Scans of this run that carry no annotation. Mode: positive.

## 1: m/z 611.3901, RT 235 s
MAJOR (over 30%): 89.058, 133.085, 177.113, 180.102 | MODERATE (10 to 30%): 124.078, 166.088, 168.103, 178.117, 188.104, 221.142, 232.131, 243.148, 265.167, 303.170, 304.177, 605.378, 608.332, 609.327

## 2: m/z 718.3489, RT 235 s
MAJOR (over 30%): 718.348 | MODERATE (10 to 30%): 133.083 | MINOR (up to 10%): 89.062, 150.091, 166.089, 177.108, 186.121, 273.107, 275.172, 276.183, 287.139, 301.089, 315.141, 405.265, 408.162, 426.168, 593.281, 716.337

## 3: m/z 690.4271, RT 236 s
MAJOR (over 30%): 215.127, 690.428 | MODERATE (10 to 30%): 216.129, 259.152, 347.205, 655.391, 656.389, 673.401 | MINOR (up to 10%): 89.058, 133.083, 177.110, 189.112, 197.113, 260.151, 285.165, 303.178, 305.160, 479.288

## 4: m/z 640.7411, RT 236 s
MAJOR (over 30%): 89.058, 133.086, 177.112 | MODERATE (10 to 30%): 80.054, 124.076, 146.092, 221.141, 232.130, 243.156, 265.160, 295.134, 303.139, 305.870, 315.198, 623.304, 629.086, 637.069, 640.745

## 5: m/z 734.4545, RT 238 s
MAJOR (over 30%): 215.126, 734.456 | MODERATE (10 to 30%): 89.059, 216.134, 259.154, 303.180 | MINOR (up to 10%): 133.084, 135.082, 197.116, 198.123, 260.159, 283.173, 347.130, 347.206, 699.408, 717.360, 718.437, 731.447

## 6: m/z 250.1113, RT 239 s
MAJOR (over 30%): 182.049, 250.112 | MODERATE (10 to 30%): 134.044, 183.050 | MINOR (up to 10%): 91.050, 117.093, 135.044, 145.103, 148.038, 150.001, 165.012, 185.048, 194.045, 195.045, 202.081, 220.968, 227.141, 248.119

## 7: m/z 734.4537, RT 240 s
MAJOR (over 30%): 215.128, 734.458 | MODERATE (10 to 30%): 89.058, 119.971, 133.085, 216.130, 241.145, 259.153, 303.181, 305.092, 347.204 | MINOR (up to 10%): 131.073, 172.079, 201.113, 283.140, 300.138, 312.097, 357.113

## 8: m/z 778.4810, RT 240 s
MAJOR (over 30%): 215.129, 778.482 | MODERATE (10 to 30%): 89.058, 133.085, 259.153, 303.177 | MINOR (up to 10%): 87.045, 177.111, 216.130, 260.153, 285.169, 405.213, 411.225, 470.261, 605.286, 761.439, 766.208, 775.361

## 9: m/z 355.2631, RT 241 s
MAJOR (over 30%): 355.264 | MODERATE (10 to 30%): 133.099, 159.116, 161.129, 213.159 | MINOR (up to 10%): 95.084, 101.059, 131.084, 173.129, 181.121, 183.118, 195.134, 199.149, 259.168, 261.190, 299.212, 337.240, 353.155

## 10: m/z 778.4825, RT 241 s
MAJOR (over 30%): 215.127, 778.482 | MODERATE (10 to 30%): 89.056, 133.083, 177.116, 197.112, 216.130, 241.142, 243.180, 259.155, 303.173, 347.209, 375.206, 391.236, 644.369, 652.901, 759.379, 776.359

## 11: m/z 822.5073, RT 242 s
MAJOR (over 30%): 215.126, 822.506 | MODERATE (10 to 30%): 89.060, 133.084, 147.106, 213.169, 216.131, 241.145, 259.158, 303.173, 347.204, 355.263, 356.272, 357.256, 362.721, 373.273, 391.224, 489.696

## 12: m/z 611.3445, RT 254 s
MAJOR (over 30%): 150.089, 168.100, 293.185, 611.346 | MODERATE (10 to 30%): 133.085, 148.075, 166.089, 180.100, 233.163, 275.174, 291.167, 294.189 | MINOR (up to 10%): 124.076, 152.074, 276.184, 277.161, 465.226, 609.326

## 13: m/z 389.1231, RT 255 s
MAJOR (over 30%): 359.076, 389.123 | MODERATE (10 to 30%): 387.236 | MINOR (up to 10%): 183.027, 211.023, 247.172, 287.055, 301.034, 313.073, 316.060, 331.085, 341.067, 344.050, 355.261, 360.079, 369.243, 373.276, 374.099

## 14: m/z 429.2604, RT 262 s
MAJOR (over 30%): 429.261 | MODERATE (10 to 30%): 427.243 | MINOR (up to 10%): 157.103, 158.075, 185.137, 217.130, 223.151, 279.180, 323.199, 342.788, 355.250, 369.237, 371.265, 373.233, 393.035, 413.278, 427.204, 427.306

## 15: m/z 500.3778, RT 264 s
MAJOR (over 30%): 117.090, 175.131, 233.173, 483.352, 484.356, 500.380 | MODERATE (10 to 30%): 118.095, 171.134, 176.139, 207.148, 234.180, 285.183, 324.183, 399.332, 415.141, 417.159, 471.764, 497.285

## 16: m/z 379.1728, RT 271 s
MAJOR (over 30%): 379.175 | MODERATE (10 to 30%): 107.083, 187.149, 303.051, 361.279, 362.287 | MINOR (up to 10%): 103.039, 112.074, 135.119, 137.048, 147.080, 159.011, 165.075, 233.009, 239.162, 245.188, 297.206, 332.233

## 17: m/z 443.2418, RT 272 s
MAJOR (over 30%): 443.245 | MODERATE (10 to 30%): 81.031, 95.047, 107.085, 143.085, 146.106, 173.091, 187.106, 195.118, 227.109, 271.172, 331.152, 371.268, 407.211, 425.227, 427.284, 441.238 | MINOR (up to 10%): 171.080

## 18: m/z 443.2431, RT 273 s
MAJOR (over 30%): 443.243 | MODERATE (10 to 30%): 81.068, 121.063, 131.085, 144.086, 158.073, 199.107, 239.144, 277.146, 355.242, 407.220, 407.248, 425.237, 427.274, 435.738, 441.211, 441.245 | MINOR (up to 10%): 365.206

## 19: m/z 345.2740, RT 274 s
MAJOR (over 30%): 226.217, 345.275 | MODERATE (10 to 30%): 159.078, 173.093, 239.147, 324.199, 327.203, 327.227 | MINOR (up to 10%): 93.067, 94.072, 99.076, 139.029, 146.081, 165.128, 171.009, 171.120, 284.738, 314.134

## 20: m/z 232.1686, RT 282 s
MAJOR (over 30%): 232.171 | MODERATE (10 to 30%): 83.086, 105.070 | MINOR (up to 10%): 81.068, 111.077, 122.097, 123.118, 127.106, 128.105, 139.066, 159.046, 171.060, 171.135, 185.092, 189.004, 203.117, 221.100

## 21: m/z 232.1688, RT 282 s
MAJOR (over 30%): 232.169 | MODERATE (10 to 30%): 105.067, 122.095 | MINOR (up to 10%): 83.083, 93.068, 115.055, 127.112, 171.135, 172.140, 200.158, 202.873, 203.120, 213.110, 224.121

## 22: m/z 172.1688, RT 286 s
MAJOR (over 30%): 172.171 | MINOR (up to 10%): 130.963, 143.084, 145.100

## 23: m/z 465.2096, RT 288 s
MAJOR (over 30%): 465.210 | MODERATE (10 to 30%): 81.066, 135.117, 188.154, 189.133, 405.187, 445.247, 445.301, 461.249 | MINOR (up to 10%): 129.955, 187.108, 267.171, 374.145, 374.262, 377.156, 405.152, 427.288, 430.284

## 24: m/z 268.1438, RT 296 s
MAJOR (over 30%): 268.143 | MODERATE (10 to 30%): 171.136, 172.140, 207.054, 233.070 | MINOR (up to 10%): 111.084, 133.054, 139.963, 140.067, 161.068, 176.016, 183.076, 196.087, 203.083, 205.090, 216.894, 221.162, 261.895

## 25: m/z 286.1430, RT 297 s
MAJOR (over 30%): 201.054, 286.139 | MODERATE (10 to 30%): 112.069, 135.044, 202.059 | MINOR (up to 10%): 85.088, 115.041, 126.041, 127.052, 143.081, 145.095, 151.096, 159.113, 185.132, 187.116, 195.134, 268.243, 277.135

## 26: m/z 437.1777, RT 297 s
MAJOR (over 30%): 171.139 | MODERATE (10 to 30%): 165.087, 204.023, 353.163, 355.126, 382.325, 391.142, 394.132, 396.158, 408.112, 409.155, 410.164, 414.164, 415.392, 416.161, 431.139, 432.130 | MINOR (up to 10%): 373.143

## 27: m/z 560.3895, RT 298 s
MAJOR (over 30%): 171.137, 558.384 | MODERATE (10 to 30%): 172.140, 541.358 | MINOR (up to 10%): 89.058, 133.085, 177.110, 221.138, 303.215, 542.362, 560.391

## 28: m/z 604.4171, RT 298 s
MAJOR (over 30%): 171.137, 602.410 | MODERATE (10 to 30%): 172.141, 585.384 | MINOR (up to 10%): 89.058, 133.085, 173.142, 177.111, 586.391, 604.414

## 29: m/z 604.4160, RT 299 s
MAJOR (over 30%): 171.137, 602.412 | MODERATE (10 to 30%): 172.141, 585.385 | MINOR (up to 10%): 89.059, 133.084, 173.144, 177.111, 215.164, 586.386, 604.416

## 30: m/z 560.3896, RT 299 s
MAJOR (over 30%): 171.137, 558.384 | MODERATE (10 to 30%): 172.140, 541.360 | MINOR (up to 10%): 89.058, 133.085, 177.109, 221.138, 303.216, 542.364, 543.362, 560.392

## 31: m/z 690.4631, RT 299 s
MAJOR (over 30%): 171.137, 690.464 | MODERATE (10 to 30%): 673.436 | MINOR (up to 10%): 89.058, 133.084, 172.141, 175.090, 177.111, 216.166, 221.138, 303.215, 347.244, 355.257, 373.278, 391.291, 392.286, 674.440, 675.440

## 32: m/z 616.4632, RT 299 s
MAJOR (over 30%): 117.090, 175.131, 599.432, 616.465 | MODERATE (10 to 30%): 171.139, 233.175, 321.147, 477.991, 600.439 | MINOR (up to 10%): 89.056, 176.139, 199.133, 234.175, 246.923, 291.215, 339.158, 606.362, 613.314

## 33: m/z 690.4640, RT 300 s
MAJOR (over 30%): 171.137, 690.464 | MODERATE (10 to 30%): 172.141, 673.441 | MINOR (up to 10%): 89.058, 133.085, 173.142, 177.111, 215.164, 373.275, 391.285, 674.441, 675.447

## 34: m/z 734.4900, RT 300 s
MAJOR (over 30%): 171.138, 734.491 | MODERATE (10 to 30%): 172.141 | MINOR (up to 10%): 89.058, 131.070, 133.084, 177.111, 215.167, 343.129, 717.461, 718.464

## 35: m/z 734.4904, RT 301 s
MAJOR (over 30%): 171.137, 734.490 | MINOR (up to 10%): 89.058, 133.084, 172.140, 177.110, 215.164, 717.463, 718.466

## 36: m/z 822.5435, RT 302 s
MAJOR (over 30%): 171.137, 822.545 | MODERATE (10 to 30%): 133.084, 172.141 | MINOR (up to 10%): 89.060, 121.100, 127.109, 177.110, 195.103, 215.166, 325.155, 343.136, 525.313, 532.713, 622.372, 641.622, 805.513, 806.516

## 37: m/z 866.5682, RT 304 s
MAJOR (over 30%): 171.136, 866.571 | MODERATE (10 to 30%): 133.085, 215.163 | MINOR (up to 10%): 89.060, 107.092, 129.075, 172.145, 175.097, 296.229, 319.203, 340.186, 343.188, 399.336, 569.325, 724.442, 810.738, 849.536

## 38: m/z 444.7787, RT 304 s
MAJOR (over 30%): 171.136, 427.283 | MODERATE (10 to 30%): 89.058, 172.137, 283.168, 428.287 | MINOR (up to 10%): 134.087, 145.102, 177.088, 216.144, 218.098, 221.136, 266.958, 270.229, 297.224, 363.266, 409.270, 411.286

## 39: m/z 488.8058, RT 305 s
MAJOR (over 30%): 171.138 | MODERATE (10 to 30%): 89.058, 124.119, 133.086, 135.118, 163.113, 177.109, 216.188, 259.167, 277.168, 351.957, 427.191, 439.173, 471.180, 471.347 | MINOR (up to 10%): 134.105, 174.130, 375.441

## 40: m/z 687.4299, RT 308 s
MAJOR (over 30%): 389.269 | MODERATE (10 to 30%): 353.247, 354.253, 371.256, 390.274, 407.278 | MINOR (up to 10%): 89.061, 133.085, 171.138, 259.167, 335.233, 372.264, 373.277, 386.204, 391.271, 411.251, 412.255, 685.349

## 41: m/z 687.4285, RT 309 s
MAJOR (over 30%): 389.269 | MODERATE (10 to 30%): 353.247, 371.257, 390.266 | MINOR (up to 10%): 177.110, 207.139, 229.155, 274.271, 335.236, 354.248, 357.144, 389.176, 391.279, 647.332, 669.334, 685.308, 685.393, 687.430

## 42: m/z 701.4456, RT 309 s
MAJOR (over 30%): 353.246, 371.256, 389.270 | MODERATE (10 to 30%): 173.139, 335.234, 354.246, 372.256, 390.269, 406.289, 407.287, 437.199, 699.293, 699.353 | MINOR (up to 10%): 161.128, 207.121, 239.179, 405.177, 411.244

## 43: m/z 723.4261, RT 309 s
MAJOR (over 30%): 411.248, 445.231 | MODERATE (10 to 30%): 355.266, 408.308, 412.254, 413.261, 427.211 | MINOR (up to 10%): 123.119, 133.084, 148.119, 371.256, 372.265, 423.173, 425.212, 438.196, 463.241, 467.288, 665.291

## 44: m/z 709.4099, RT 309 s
MAJOR (over 30%): 411.250 | MODERATE (10 to 30%): 412.257 | MINOR (up to 10%): 86.102, 121.063, 147.081, 195.128, 225.006, 270.195, 368.281, 388.162, 391.141, 407.300, 408.306, 413.250, 413.285, 511.301, 682.459, 707.374

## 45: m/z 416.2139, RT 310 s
MAJOR (over 30%): 119.085 | MODERATE (10 to 30%): 120.086, 135.079 | MINOR (up to 10%): 81.033, 111.044, 134.101, 167.067, 225.160, 281.133, 285.193, 341.192, 379.296, 380.298, 391.140, 397.270, 397.307, 409.161, 416.215

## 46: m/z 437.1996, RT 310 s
MAJOR (over 30%): 437.196 | MODERATE (10 to 30%): 357.144, 391.146, 416.174, 430.132 | MINOR (up to 10%): 155.006, 197.138, 201.159, 239.058, 277.007, 325.175, 325.245, 371.134, 399.316, 412.121, 414.147, 416.326, 432.182

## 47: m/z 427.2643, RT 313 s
MAJOR (over 30%): 285.242 | MODERATE (10 to 30%): 254.247, 286.244, 427.263 | MINOR (up to 10%): 95.084, 155.011, 198.057, 216.065, 249.010, 253.174, 254.203, 285.135, 365.203, 405.164, 407.260, 408.246, 411.288, 425.257

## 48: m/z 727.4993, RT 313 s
MAJOR (over 30%): 397.311 | MODERATE (10 to 30%): 229.158, 285.185, 287.200, 380.297, 391.146, 411.253, 415.321, 433.337, 583.320, 703.296, 724.509, 725.335 | MINOR (up to 10%): 137.133, 411.204, 415.260, 704.292, 724.334

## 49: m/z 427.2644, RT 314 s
MAJOR (over 30%): 285.242 | MODERATE (10 to 30%): 286.245, 408.251 | MINOR (up to 10%): 95.085, 109.101, 155.006, 216.062, 254.247, 255.252, 277.011, 313.196, 336.248, 362.103, 365.210, 405.155, 409.253, 410.254, 427.264

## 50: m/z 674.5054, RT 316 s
MAJOR (over 30%): 131.071, 175.132, 657.469, 674.508 | MODERATE (10 to 30%): 89.056, 117.089, 133.079, 189.110, 202.214, 233.174, 244.232, 330.201, 349.251, 357.148, 407.315, 511.323, 591.267, 642.425

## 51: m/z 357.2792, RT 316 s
MAJOR (over 30%): 357.280 | MODERATE (10 to 30%): 121.103, 147.118, 149.133, 175.147, 201.162, 229.193, 257.225, 275.196, 332.200 | MINOR (up to 10%): 109.102, 133.102, 135.114, 175.110, 215.185, 247.170, 273.186, 355.264

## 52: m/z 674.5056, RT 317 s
MAJOR (over 30%): 674.506 | MODERATE (10 to 30%): 117.090, 175.131, 233.173, 357.146, 657.484 | MINOR (up to 10%): 118.092, 131.071, 291.205, 291.232, 330.210, 349.251, 351.168, 395.292, 407.297, 599.417, 658.472, 672.444

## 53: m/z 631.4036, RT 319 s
MAJOR (over 30%): 319.225, 320.228 | MODERATE (10 to 30%): 89.058, 177.115, 257.188, 273.217, 557.299 | MINOR (up to 10%): 121.099, 133.079, 145.101, 161.114, 171.119, 255.205, 274.222, 301.214, 321.239, 497.266, 629.428

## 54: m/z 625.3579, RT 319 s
MAJOR (over 30%): 622.031 | MODERATE (10 to 30%): 313.182, 331.192, 623.030 | MINOR (up to 10%): 91.054, 243.939, 245.938, 247.932, 269.934, 289.941, 295.168, 311.948, 332.197, 351.962, 455.987, 475.992, 477.989, 540.005

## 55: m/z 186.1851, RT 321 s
MAJOR (over 30%): 186.186 | MODERATE (10 to 30%): 116.062, 181.128

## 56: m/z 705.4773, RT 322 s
MAJOR (over 30%): 357.279 | MODERATE (10 to 30%): 355.262, 358.279 | MINOR (up to 10%): 109.102, 149.131, 161.130, 163.113, 175.149, 204.185, 247.166, 261.180, 339.263, 356.265, 373.266, 375.288, 405.179, 423.172, 699.338

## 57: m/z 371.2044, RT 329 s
MAJOR (over 30%): 121.064, 122.069, 371.203 | MODERATE (10 to 30%): 108.095, 116.014, 135.080, 138.140, 158.079, 159.078, 235.163, 254.146, 268.262, 328.196, 342.900, 352.268, 353.256, 355.166, 369.184

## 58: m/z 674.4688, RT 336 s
MAJOR (over 30%): 199.169, 674.469 | MODERATE (10 to 30%): 200.172, 657.442 | MINOR (up to 10%): 89.059, 133.085, 177.110, 331.244, 349.183, 658.445, 659.451

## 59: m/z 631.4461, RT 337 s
MAJOR (over 30%): 199.169 | MODERATE (10 to 30%): 200.172, 613.417, 631.447 | MINOR (up to 10%): 89.058, 133.085, 177.112, 614.418, 615.421

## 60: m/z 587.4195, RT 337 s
MAJOR (over 30%): 199.169 | MODERATE (10 to 30%): 200.172, 569.390, 587.420 | MINOR (up to 10%): 89.058, 133.085, 177.111, 201.174, 331.247, 570.393, 571.391, 584.275

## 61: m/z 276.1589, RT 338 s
MAJOR (over 30%): 276.161 | MODERATE (10 to 30%): 260.131, 261.133 | MINOR (up to 10%): 79.053, 105.031, 116.060, 129.071, 135.028, 146.065, 160.076, 187.093, 202.119, 220.093, 221.123, 233.106, 241.188, 260.088, 265.035

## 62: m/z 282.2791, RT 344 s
MAJOR (over 30%): 282.279 | MODERATE (10 to 30%): 136.932, 262.122, 271.114 | MINOR (up to 10%): 85.099, 95.083, 133.081, 149.025, 190.964, 213.158, 228.982, 252.263, 253.269, 261.164, 262.145, 265.270, 266.176, 269.140

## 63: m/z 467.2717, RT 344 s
MAJOR (over 30%): 325.274 | MODERATE (10 to 30%): 155.009, 313.272, 326.277, 448.283 | MINOR (up to 10%): 98.984, 121.099, 125.028, 126.020, 136.996, 163.146, 171.138, 173.023, 251.128, 314.276, 419.175, 465.275, 465.309

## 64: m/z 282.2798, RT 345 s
MAJOR (over 30%): 282.279 | MODERATE (10 to 30%): 246.987, 252.267, 271.119 | MINOR (up to 10%): 83.066, 118.919, 135.113, 136.059, 141.046, 172.953, 180.178, 181.165, 190.966, 205.159, 227.131, 228.232, 254.055, 264.267

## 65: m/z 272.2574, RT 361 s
MAJOR (over 30%): 230.248, 272.258 | MODERATE (10 to 30%): 231.251, 254.247 | MINOR (up to 10%): 87.045, 95.084, 97.076, 166.983, 180.939, 212.011, 212.235, 213.241, 217.196, 228.206, 243.154, 243.212, 253.213, 255.255

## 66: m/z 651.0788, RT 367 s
MAJOR (over 30%): 89.058, 133.084, 177.111, 221.137, 291.231, 649.093, 649.425, 651.079 | MODERATE (10 to 30%): 85.100, 87.042, 124.078, 165.088, 199.124, 247.204, 643.418, 643.753, 645.073, 645.409

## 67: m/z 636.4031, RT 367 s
MAJOR (over 30%): 89.058, 133.084, 177.110, 221.137, 247.203, 291.232, 636.403 | MODERATE (10 to 30%): 85.100, 87.042, 121.064, 124.079, 166.089, 407.201, 451.227, 628.743, 630.725, 634.416, 634.754

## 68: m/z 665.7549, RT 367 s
MAJOR (over 30%): 89.057, 121.063, 133.084, 177.110, 247.204, 291.230, 663.768, 664.103, 665.754 | MODERATE (10 to 30%): 85.101, 87.042, 124.080, 165.088, 221.137, 451.231, 658.097, 658.426, 659.747

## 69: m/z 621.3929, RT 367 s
MAJOR (over 30%): 89.058, 121.063, 133.084, 177.111, 247.204, 621.397 | MODERATE (10 to 30%): 85.099, 87.043, 102.066, 124.079, 146.093, 155.098, 165.088, 221.136, 291.230, 407.203, 451.224, 616.054

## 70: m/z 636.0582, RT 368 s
MAJOR (over 30%): 89.056, 133.082, 177.107, 636.059 | MODERATE (10 to 30%): 85.098, 87.041, 121.060, 124.077, 165.086, 199.121, 221.134, 247.200, 291.223, 628.727, 629.065, 630.383, 630.721, 634.406

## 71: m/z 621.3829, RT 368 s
MAJOR (over 30%): 89.057, 121.061, 133.082, 177.107, 247.199, 621.384 | MODERATE (10 to 30%): 85.097, 87.041, 124.078, 127.146, 165.087, 166.087, 221.133, 291.226, 451.221, 615.711, 616.044, 619.731

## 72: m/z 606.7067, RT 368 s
MAJOR (over 30%): 89.056, 133.082, 177.107 | MODERATE (10 to 30%): 85.098, 87.041, 102.065, 117.087, 121.061, 124.077, 144.073, 165.087, 221.132, 247.199, 265.157, 291.226, 601.029, 601.363, 606.707

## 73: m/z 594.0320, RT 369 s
MAJOR (over 30%): 85.098, 89.057, 133.082, 177.108, 221.133, 592.034 | MODERATE (10 to 30%): 87.040, 121.062, 124.077, 127.144, 165.087, 199.123, 247.200, 291.225, 301.149, 586.360, 586.690, 592.369

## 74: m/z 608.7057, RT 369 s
MAJOR (over 30%): 89.056, 133.082, 177.108, 221.134, 606.707, 607.045 | MODERATE (10 to 30%): 85.098, 87.041, 121.062, 144.073, 165.087, 166.086, 199.122, 247.198, 291.225, 407.194, 601.033, 601.366

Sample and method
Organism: Homo sapiens
MS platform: maXis
Preparation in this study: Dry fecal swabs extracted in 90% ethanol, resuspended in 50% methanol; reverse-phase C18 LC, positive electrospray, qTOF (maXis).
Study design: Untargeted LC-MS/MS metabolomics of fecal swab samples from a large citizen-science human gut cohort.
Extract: 90% ethanol, resuspended in 50% methanol
Material: feces
Clinical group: unhealthy (not otherwise specified)
Project: AmericanGut3K dataset
Tags: Fecal
MassIVE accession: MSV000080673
